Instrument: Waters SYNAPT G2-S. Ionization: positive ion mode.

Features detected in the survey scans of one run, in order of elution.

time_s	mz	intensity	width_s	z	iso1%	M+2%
224	357.062	5.0e2	24	-	-	-
224	538.482	4.5e2	47	-	-	-
226	440.203	6.2e2	30	-	-	-
226	1060.275	5.8e2	33	-	-	-
226	356.065	5.5e2	63	-	-	-
226	614.474	5.2e2	109	-	-	-
229	135.079	4.8e2	38	-	-	-
231	538.155	1.0e3	106	-	-	-
231	794.705	8.1e2	33	-	-	-
231	848.501	6.6e2	81	-	-	-
231	173.061	5.1e2	143	-	-	-
233	523.464	2.0e3	135	-	-	-
233	726.611	6.8e2	51	-	-	-
233	390.160	5.7e2	61	-	-	-
233	402.352	5.3e2	11	-	-	-
233	393.242	5.0e2	17	-	-	-
233	766.677	4.5e2	17	-	-	-
235	537.157	1.7e3	33	-	-	-
235	909.230	8.3e2	8	-	-	-
235	120.010	8.2e2	94	-	-	-
235	768.696	7.3e2	63	1	76	-
235	712.595	6.8e2	26	-	-	-
235	399.240	6.8e2	8	-	-	-
235	370.176	6.3e2	29	-	-	-
235	370.197	5.6e2	14	-	-	-
235	825.757	5.5e2	44	-	-	-
235	285.333	4.5e2	22	-	-	-
237	163.040	6.7e3	184	-	-	-
237	687.191	2.4e3	104	-	-	-
237	535.464	7.2e2	100	-	-	-
237	483.360	6.5e2	82	-	-	-
237	242.116	5.5e2	20	-	-	-
237	880.735	5.4e2	50	-	-	-
237	258.075	4.9e2	39	-	-	-
239	337.134	8.7e2	20	-	-	-
239	430.149	7.1e2	14	-	-	-
239	873.755	5.2e2	37	-	-	-
239	295.124	4.8e2	22	-	-	-
241	550.620	1.4e4	92	-	-	-
241	1129.299	5.2e3	100	1	101	-
